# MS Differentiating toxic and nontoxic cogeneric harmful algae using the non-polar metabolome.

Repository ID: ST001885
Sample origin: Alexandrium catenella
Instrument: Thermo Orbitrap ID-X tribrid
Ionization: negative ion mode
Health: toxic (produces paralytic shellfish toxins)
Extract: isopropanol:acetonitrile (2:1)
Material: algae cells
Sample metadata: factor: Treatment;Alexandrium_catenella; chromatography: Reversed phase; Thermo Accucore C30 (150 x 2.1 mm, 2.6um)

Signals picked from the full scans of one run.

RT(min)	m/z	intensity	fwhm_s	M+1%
1.78	199.805	1.2e5	3	-
1.78	399.254	9.8e4	7	-
1.78	419.032	8.7e4	16	-
1.79	200.859	1.9e5	4	-
1.79	170.833	1.1e5	4	-
1.80	691.349	3.9e5	11	46
1.80	805.326	2.6e5	6	43
1.80	719.365	1.2e5	8	-
1.80	369.301	1.2e5	7	-
1.80	475.263	1.0e5	5	-
1.81	731.365	2.1e5	6	43
1.81	520.350	2.1e5	5	29
1.81	1053.510	1.8e5	17	-
1.81	713.951	1.8e5	9	-
1.81	1021.502	1.8e5	22	-
1.82	481.258	2.3e5	7	22
1.82	299.099	1.4e5	16	-
1.82	458.124	1.1e5	5	-
1.82	212.911	1.0e5	7	-
1.82	473.005	9.1e4	12	-
1.82	341.269	9.1e4	8	-
1.83	383.259	4.2e5	5	25
1.83	369.207	2.3e5	6	-
1.83	635.307	1.6e5	5	-
1.83	634.359	1.3e5	6	39
1.83	276.992	1.2e5	7	-
1.83	655.168	1.1e5	4	58
1.83	741.260	1.0e5	4	50
1.83	367.285	9.2e4	6	-
1.84	857.433	3.3e5	15	-
1.84	564.375	2.8e5	6	33
1.84	367.216	1.8e5	5	-
1.84	608.380	1.7e5	7	40
1.84	668.957	1.0e5	7	-
1.85	507.274	4.5e5	6	25
1.85	909.449	2.6e5	6	50
1.85	860.452	1.9e5	14	-
1.85	571.288	1.5e5	6	-
1.86	576.375	1.4e5	6	-
1.87	898.971	1.4e5	5	-
1.87	519.274	1.3e5	6	-
1.87	733.381	1.3e5	6	-
1.87	921.450	1.3e5	6	59
1.87	784.994	1.2e5	4	-
1.87	535.314	9.9e4	6	-
1.87	441.265	9.7e4	6	-
1.87	725.379	9.2e4	7	-
1.87	861.434	2.1e5	6	44
1.87	756.433	1.7e5	7	58
1.87	416.338	1.2e5	5	-
1.88	602.352	2.2e5	5	-
1.88	419.302	1.6e5	11	-
1.88	858.437	1.5e5	16	-
1.88	439.286	1.3e5	7	35
1.88	156.981	1.0e5	14	-
1.89	923.465	1.7e5	6	-
1.89	295.228	1.1e5	8	-
1.89	827.463	1.1e5	4	-
1.89	826.460	9.4e4	7	-
1.89	341.175	9.0e4	7	-
1.90	338.209	3.9e5	2	-
1.90	609.328	2.5e5	6	48
1.90	159.975	1.9e5	14	-
1.90	1263.360	1.7e5	5	94
1.90	411.242	1.6e5	4	-
1.90	303.200	1.2e5	7	-
1.90	1023.732	1.0e5	4	96
1.90	673.338	9.6e4	6	-
1.91	711.487	1.9e5	3	44
1.91	687.185	1.8e5	6	-
1.91	935.465	1.7e5	4	51
1.91	639.305	1.4e5	6	-
1.91	629.225	1.4e5	6	49
1.91	713.503	1.1e5	4	-
1.91	581.300	9.6e4	5	-
1.92	889.442	1.9e5	10	61
1.92	407.187	1.9e5	6	-
1.92	767.493	1.8e5	3	58
1.92	653.301	1.5e5	6	-
1.92	455.269	1.1e5	4	-
1.92	1169.646	9.2e4	3	-
1.92	924.469	8.6e4	6	-
1.93	681.419	2.9e5	3	45
1.93	1247.365	2.0e5	3	79
1.93	383.223	1.9e5	4	34
1.93	891.457	1.8e5	7	49
1.93	699.357	1.5e5	5	55
1.93	1151.636	1.2e5	3	55
1.93	679.407	1.2e5	4	-
1.93	439.126	1.1e5	3	-
1.93	1052.552	1.0e5	15	-
1.93	829.438	9.9e4	17	54
1.93	659.155	9.8e4	5	-
1.94	737.172	2.8e5	6	51
1.94	264.161	2.5e5	8	-
1.94	1293.372	1.9e5	3	103
1.94	483.274	1.7e5	6	20
1.94	783.162	1.6e5	4	60
1.94	297.222	1.0e5	4	-
1.94	399.218	1.0e5	6	-
